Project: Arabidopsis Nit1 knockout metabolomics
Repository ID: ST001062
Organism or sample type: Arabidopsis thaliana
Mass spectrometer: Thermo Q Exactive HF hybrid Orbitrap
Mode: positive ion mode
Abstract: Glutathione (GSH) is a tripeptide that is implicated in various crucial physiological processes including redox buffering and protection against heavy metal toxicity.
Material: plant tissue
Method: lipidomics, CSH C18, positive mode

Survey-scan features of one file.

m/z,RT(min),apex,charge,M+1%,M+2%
669.559,5.69,7.7e5,-,-,-
883.539,5.69,5.4e5,1,58,-
301.141,5.70,4.3e6,1,15,-
829.581,5.70,3.5e6,1,48,16
913.510,5.70,3.0e6,1,65,36
324.217,5.70,2.5e6,1,19,-
900.670,5.70,1.7e6,1,63,-
629.567,5.70,1.4e6,1,56,-
300.145,5.70,1.2e6,-,-,-
929.618,5.70,1.2e6,1,53,-
612.559,5.70,8.6e5,-,-,-
664.604,5.70,8.3e5,1,43,-
350.255,5.70,8.1e5,-,-,-
906.583,5.70,7.4e5,1,30,-
656.584,5.70,6.8e5,1,43,-
436.343,5.70,6.4e5,-,-,-
209.081,5.70,6.4e5,1,12,-
924.662,5.70,6.3e5,1,59,-
661.540,5.70,5.2e5,1,29,-
922.652,5.70,5.0e5,1,54,-
191.071,5.70,4.7e5,-,-,-
824.626,5.72,1.6e6,1,45,-
890.520,5.72,1.0e6,-,-,-
905.580,5.72,9.5e5,-,-,-
550.448,5.72,5.5e5,1,42,-
869.559,5.73,7.5e5,1,55,18
766.654,5.73,7.0e5,-,-,-
774.255,5.73,5.4e5,1,72,47
979.634,5.73,5.0e5,1,50,-
978.634,5.73,4.9e5,-,-,-
789.617,5.74,4.2e6,1,57,15
812.693,5.74,1.8e6,1,62,18
151.076,5.74,1.1e6,-,-,-
788.519,5.74,1.1e6,-,-,-
887.567,5.74,9.6e5,1,64,21
815.636,5.74,8.8e5,1,35,-
769.488,5.74,4.7e5,-,-,-
838.633,5.74,4.3e5,1,62,-
828.657,5.76,3.4e6,1,51,15
850.639,5.76,2.6e6,1,53,20
547.346,5.76,2.2e6,1,40,10
814.629,5.76,2.1e6,-,-,-
236.168,5.76,2.1e6,-,-,-
758.570,5.76,1.7e6,1,48,-
767.631,5.76,1.5e6,1,59,20
515.413,5.76,1.5e6,1,38,-
366.264,5.76,1.4e6,-,-,-
760.585,5.76,1.1e6,1,49,8
206.090,5.76,1.0e6,-,-,-
186.135,5.76,8.4e5,-,-,-
811.673,5.76,7.7e5,-,-,-
258.098,5.76,7.7e5,-,-,-
901.549,5.76,6.8e5,1,57,-
796.584,5.76,5.6e5,1,50,-
186.141,5.76,5.4e5,-,-,-
560.472,5.76,5.0e5,1,37,-
603.536,5.76,5.0e5,1,51,-
903.564,5.76,4.8e5,-,-,-
666.605,5.76,4.8e5,1,54,-
276.199,5.76,4.6e5,-,-,-
764.532,5.76,4.4e5,1,19,-
129.102,5.76,4.3e5,-,-,-
789.523,5.78,4.7e5,-,-,-
537.536,5.78,4.8e6,1,36,8
800.617,5.78,2.0e6,1,50,15
540.536,5.78,1.8e6,1,47,-
533.444,5.78,1.7e6,1,15,-
868.608,5.78,1.4e6,1,44,-
791.566,5.78,1.3e6,1,51,24
919.559,5.78,1.0e6,1,69,24
508.582,5.78,7.8e5,1,39,-
624.641,5.78,6.1e5,1,39,-
834.601,5.78,4.9e5,1,78,-
770.571,5.80,2.8e6,1,45,14
993.650,5.80,2.0e6,1,59,19
537.396,5.80,6.3e5,1,37,-
562.518,5.80,4.4e5,1,40,-
988.694,5.80,6.2e5,1,65,-
144.175,5.81,4.3e5,-,-,-
842.592,5.82,3.8e6,1,47,15
551.426,5.82,7.8e5,1,49,10
503.410,5.83,1.5e6,1,37,5
451.358,5.83,1.4e6,-,-,-
131.163,5.83,1.2e6,-,-,-
452.363,5.83,8.6e5,1,21,-
864.573,5.83,8.2e5,1,68,19
478.390,5.83,7.1e5,1,38,-
573.488,5.84,1.6e6,1,42,-
939.824,5.84,5.4e5,1,70,21
591.499,5.85,4.8e6,1,40,8
749.624,5.85,2.1e6,1,60,22
629.455,5.85,1.6e6,1,43,-
335.258,5.85,1.5e6,1,21,-
313.274,5.85,1.4e6,1,22,-
152.128,5.85,9.1e5,-,-,-
152.132,5.85,5.9e5,-,-,-
662.574,5.86,1.1e6,1,52,19
214.102,5.86,1.1e6,-,-,-
655.471,5.86,7.1e5,1,35,-
599.504,5.86,5.3e5,-,-,-
508.582,5.87,2.5e6,1,38,8
617.515,5.87,1.4e6,1,34,-
490.426,5.87,8.5e5,1,29,-
337.274,5.87,7.1e5,1,13,-
473.400,5.88,2.1e6,1,33,-
800.657,5.88,4.2e5,-,-,-
1165.009,5.89,6.8e5,1,101,40
607.392,5.89,6.5e5,-,-,-
748.594,5.89,5.3e5,-,-,-
754.554,5.89,4.4e5,-,-,-
534.525,5.89,4.6e6,1,43,9
778.591,5.89,3.6e6,1,51,17
736.544,5.89,1.6e6,1,55,17
165.861,5.89,1.4e6,-,-,-
165.865,5.89,9.5e5,-,-,-
170.117,5.89,7.0e5,-,-,-
166.111,5.89,6.9e5,-,-,-
731.492,5.89,6.1e5,1,45,-
753.549,5.89,4.7e5,-,-,-
1126.045,5.89,4.3e5,1,83,-
722.531,5.90,5.5e5,-,-,-
848.507,5.90,4.9e5,1,54,-
701.411,5.90,4.9e5,1,49,-
707.492,5.91,2.5e6,-,-,-
574.518,5.91,3.6e6,1,37,-
214.101,5.91,1.3e6,-,-,-
800.617,5.91,9.8e5,-,-,-
856.607,5.91,8.6e5,1,55,42
406.794,5.91,5.9e5,2,34,-
792.606,5.91,5.0e5,-,-,-
887.565,5.93,1.0e6,1,44,-
503.410,5.94,1.1e6,1,32,-
129.102,5.94,4.5e5,-,-,-
520.437,5.95,5.5e5,1,36,-
308.208,5.95,4.3e5,-,-,-
339.290,5.96,4.7e6,1,21,-
577.520,5.96,4.4e6,1,39,-
770.571,5.96,3.0e6,1,51,13
802.642,5.96,2.4e6,1,46,16
595.530,5.96,1.8e6,-,-,-
795.539,5.96,1.2e6,1,45,22
156.113,5.96,9.7e5,-,-,-
801.621,5.96,8.8e5,-,-,-
612.558,5.96,6.2e5,-,-,-
194.888,5.96,5.7e5,-,-,-
847.552,5.96,5.1e5,1,43,-
629.567,5.96,5.0e5,1,54,-
193.649,5.96,4.8e5,-,-,-
611.556,5.96,4.6e5,-,-,-
865.528,5.97,1.6e6,1,58,18
792.554,5.97,5.8e5,1,36,-
228.105,5.98,6.8e5,-,-,-
762.602,5.99,2.5e6,1,51,16
596.527,5.99,2.0e6,1,42,10
909.538,5.99,1.3e6,1,67,40
891.528,5.99,9.5e5,1,74,29
209.081,5.99,7.4e5,-,-,-
191.071,5.99,5.8e5,-,-,-
846.661,5.99,4.4e5,1,38,-
601.481,6.00,8.8e5,1,51,9
242.121,6.00,6.5e5,-,-,-
188.055,6.00,5.5e5,-,-,-
749.624,6.01,4.9e6,1,57,15
660.558,6.01,8.1e5,1,38,-
766.652,6.01,5.5e5,1,55,-
579.532,6.01,5.2e5,1,42,-
475.430,6.01,4.4e5,1,41,-
812.694,6.01,6.7e5,1,51,-
341.306,6.01,5.4e5,1,12,-
926.539,6.01,5.4e5,1,55,12
325.221,6.03,5.3e5,-,-,-
301.141,6.03,4.3e6,1,16,-
768.579,6.03,2.8e6,1,54,17
413.267,6.03,9.9e5,1,32,-
925.536,6.03,8.7e5,-,-,-
436.343,6.03,6.0e5,-,-,-
903.565,6.04,1.6e6,1,62,26
812.579,6.04,5.0e5,1,44,-
787.601,6.04,4.6e5,-,-,-
769.488,6.04,4.3e5,1,40,-
428.389,6.05,4.2e5,1,35,-
782.646,6.06,1.2e6,1,63,-
838.639,6.07,4.6e6,1,52,14
866.661,6.07,1.7e6,1,26,-
810.600,6.07,1.7e6,1,47,-
767.634,6.07,1.2e6,1,55,18
281.165,6.07,7.0e5,-,-,-
187.058,6.07,6.0e5,-,-,-
197.151,6.08,5.5e5,-,-,-
654.604,6.09,2.4e6,1,44,11
969.650,6.09,8.0e5,1,57,-
214.106,6.09,5.3e5,-,-,-
131.163,6.09,1.7e6,-,-,-
852.649,6.09,9.9e5,-,-,-
758.570,6.09,5.0e5,1,36,-
214.102,6.11,1.3e6,-,-,-
187.062,6.11,9.3e5,-,-,-
805.581,6.11,3.8e6,1,50,15
131.163,6.11,1.5e6,-,-,-
800.625,6.12,2.8e6,1,53,14
907.534,6.12,2.6e6,1,69,23
814.633,6.12,2.0e6,1,48,-
478.390,6.12,7.3e5,1,33,-
853.652,6.12,4.8e5,-,-,-
891.529,6.13,8.7e5,-,-,-
210.664,6.13,4.2e5,-,-,-
856.608,6.14,1.3e6,1,50,-
536.577,6.14,7.9e5,1,51,-
918.527,6.14,4.4e5,-,-,-
223.632,6.18,4.4e6,2,16,-
223.389,6.18,3.9e6,2,37,-
980.648,6.18,3.0e6,1,87,49
223.639,6.18,2.8e6,2,14,-
994.665,6.18,2.0e6,1,70,48
861.776,6.18,7.6e5,-,-,-
927.100,6.18,6.5e5,-,-,-
953.602,6.18,4.8e5,-,-,-
878.522,6.18,4.8e5,-,-,-
223.130,6.18,4.6e5,-,-,-
862.724,6.18,4.5e5,-,-,-
937.530,6.18,4.2e5,1,58,-
214.101,6.19,9.3e5,-,-,-
927.069,6.19,5.5e5,-,-,-
615.247,6.19,4.8e5,-,-,-
861.804,6.19,4.7e5,-,-,-
1008.681,6.19,7.5e5,1,79,59
721.558,6.19,7.0e5,-,-,-
1089.710,6.19,4.9e5,-,-,-
886.251,6.20,6.2e5,-,-,-
834.531,6.20,6.1e5,1,38,-
748.661,6.23,2.2e6,1,48,18
720.554,6.23,2.0e6,-,-,-
838.658,6.23,1.8e6,1,49,34
552.433,6.23,1.3e6,-,-,-
684.204,6.23,7.8e5,1,53,-
568.428,6.23,7.8e5,1,56,-
751.552,6.23,6.0e5,-,-,-
1090.715,6.23,4.7e5,-,-,-
874.584,6.23,4.3e5,-,-,-
1088.706,6.23,4.2e5,-,-,-
915.526,6.24,3.6e6,1,75,46
870.622,6.24,1.8e6,1,53,23
688.573,6.24,6.1e5,-,-,-
584.526,6.24,5.1e5,-,-,-
144.175,6.24,4.8e5,-,-,-
746.571,6.27,1.2e6,1,44,13
748.616,6.27,5.0e5,-,-,-
749.624,6.28,4.2e6,1,54,16
732.667,6.28,3.6e6,1,54,16
810.602,6.28,1.4e6,1,46,-
760.699,6.28,1.2e6,1,47,20
939.549,6.28,1.1e6,1,72,45
826.678,6.28,1.1e6,1,56,14
543.493,6.28,9.1e5,1,45,-
866.590,6.28,8.1e5,1,52,24
766.651,6.28,7.5e5,1,48,-
800.661,6.28,7.2e5,1,60,-
209.081,6.28,6.8e5,-,-,-
553.437,6.28,6.6e5,-,-,-
217.195,6.28,5.5e5,-,-,-
191.071,6.28,5.3e5,-,-,-
413.267,6.28,5.1e5,-,-,-
302.145,6.28,5.1e5,-,-,-
896.675,6.28,4.7e5,1,68,-
737.622,6.28,3.0e6,1,56,18
789.617,6.28,2.1e6,1,56,20
907.534,6.28,1.4e6,1,56,25
848.660,6.28,8.0e5,1,49,-
822.645,6.28,5.0e5,1,50,13
535.431,6.28,4.3e5,1,46,-
666.604,6.29,4.4e5,1,52,-
786.668,6.30,1.4e6,-,-,-
214.102,6.31,1.3e6,-,-,-
552.515,6.31,1.8e6,1,42,11
152.883,6.33,4.7e5,-,-,-
638.574,6.33,4.2e6,1,49,11
337.274,6.33,3.6e6,1,29,-
631.471,6.33,2.3e6,1,42,14
593.515,6.33,1.6e6,1,47,-
152.632,6.33,1.2e6,-,-,-
152.636,6.33,8.1e5,-,-,-
683.484,6.33,7.1e5,1,44,-
263.237,6.33,6.4e5,-,-,-
153.871,6.33,4.9e5,-,-,-
867.544,6.34,1.9e6,1,64,21
673.456,6.34,7.2e5,1,34,37
782.645,6.34,5.1e5,-,-,-
931.596,6.35,5.9e5,1,73,-
739.630,6.35,4.5e5,-,-,-
171.149,6.36,5.3e5,-,-,-
543.493,6.36,4.6e5,-,-,-
214.102,6.39,1.2e6,-,-,-
664.590,6.39,8.7e5,1,39,-
601.519,6.40,6.0e5,1,31,-
657.487,6.40,5.0e5,1,48,-
878.670,6.41,2.1e6,1,51,20
856.689,6.41,1.4e6,1,57,22
816.550,6.41,6.5e5,1,48,-
852.655,6.41,3.1e6,1,50,18
794.568,6.41,2.5e6,1,46,14
830.673,6.41,2.0e6,1,53,14
866.665,6.41,9.1e5,1,55,16
798.602,6.41,8.7e5,1,37,18
769.487,6.41,4.7e5,1,42,-
887.568,6.41,4.2e5,1,80,-
578.531,6.41,4.2e5,1,42,-
892.608,6.42,1.1e6,1,61,-
840.649,6.43,2.1e6,1,55,15
891.565,6.43,1.6e6,1,27,-
748.661,6.43,1.3e6,1,57,14
753.617,6.43,4.8e5,1,46,-
545.509,6.44,2.6e6,1,45,9
552.515,6.47,2.1e6,1,42,5
652.672,6.47,9.1e5,1,45,-
1000.737,6.48,8.2e5,1,63,26
980.648,6.48,6.7e5,1,82,49
223.382,6.48,7.8e5,2,34,-
223.632,6.48,5.6e5,-,-,-
875.570,6.48,5.1e5,1,82,-
223.389,6.48,4.7e5,2,35,-
892.535,6.49,4.3e6,-,-,-
918.529,6.49,8.5e5,-,-,-
862.618,6.51,8.0e5,1,63,27
820.550,6.51,5.9e5,1,67,25
619.530,6.51,4.3e5,1,43,-
568.428,6.52,2.7e6,-,-,-
880.631,6.52,7.4e5,1,69,28
664.588,6.52,5.1e5,1,47,-
662.573,6.54,1.7e6,1,47,-
667.528,6.54,1.2e6,1,45,-
854.665,6.54,1.0e6,1,52,24
781.582,6.54,9.8e5,1,42,-
696.591,6.55,1.3e6,1,46,13
701.549,6.55,4.2e5,1,57,-
214.102,6.56,1.3e6,-,-,-
216.095,6.56,9.6e5,-,-,-
165.128,6.56,4.1e6,1,11,-
858.623,6.56,9.3e5,1,64,15
782.646,6.56,7.7e5,1,61,-
187.058,6.56,6.4e5,1,16,-
731.655,6.56,6.3e5,-,-,-
141.001,6.57,4.2e6,-,-,-
159.031,6.57,8.4e5,-,-,-
679.619,6.59,2.5e6,-,-,-
679.432,6.59,2.1e6,1,49,-
131.163,6.59,1.7e6,-,-,-
800.658,6.59,1.6e6,-,-,-
737.622,6.59,1.4e6,1,55,-
413.267,6.59,1.4e6,1,27,-
281.165,6.59,8.4e5,-,-,-
410.779,6.59,8.2e5,1,36,-
805.613,6.59,7.8e5,1,55,-
436.343,6.59,6.8e5,-,-,-
732.665,6.59,6.4e5,1,37,-
663.455,6.59,4.7e5,1,52,-
868.641,6.59,4.4e5,1,43,-
824.618,6.59,2.8e6,1,52,11
846.600,6.59,9.7e5,1,46,-
1029.703,6.59,6.1e5,1,83,-
753.617,6.59,4.9e5,-,-,-
434.825,6.59,4.8e5,2,86,-
702.602,6.61,4.4e6,1,46,12
654.604,6.61,4.4e6,1,43,11
848.660,6.61,2.3e6,1,56,16
676.586,6.61,2.1e6,1,43,12
826.678,6.61,1.8e6,1,51,18
363.269,6.61,1.6e6,1,28,-
748.661,6.61,9.9e5,1,63,23
801.662,6.61,8.6e5,-,-,-
807.594,6.61,6.4e5,1,48,-
411.280,6.61,4.7e5,-,-,-
325.221,6.61,4.6e5,-,-,-
608.578,6.61,4.3e5,1,44,-
551.426,6.61,4.2e5,-,-,-
562.535,6.62,1.9e6,1,34,-
820.585,6.62,1.6e6,1,54,17
695.614,6.62,1.6e6,1,52,-
730.651,6.62,1.0e6,-,-,-
822.644,6.62,9.2e5,1,55,-
580.546,6.62,8.9e5,1,42,-
585.501,6.62,8.2e5,1,55,-
327.305,6.62,7.7e5,1,35,-
842.565,6.62,6.2e5,1,47,-
735.606,6.62,5.5e5,1,67,-
285.258,6.63,5.2e5,1,15,-
624.557,6.65,1.8e6,1,30,7
629.512,6.65,1.2e6,1,40,13
807.631,6.65,4.3e5,1,48,-
131.162,6.66,1.5e6,-,-,-
788.609,6.68,6.0e5,-,-,-
489.373,6.68,4.8e5,1,51,-
271.242,6.68,4.2e5,-,-,-
812.693,6.69,2.6e6,1,58,21
766.653,6.69,2.0e6,-,-,-
805.590,6.69,1.1e6,1,59,-
475.431,6.69,6.1e5,1,44,-
667.545,6.69,5.8e5,1,50,-
531.421,6.69,5.4e5,-,-,-
214.106,6.70,6.0e5,-,-,-
480.514,6.70,4.3e6,1,36,6
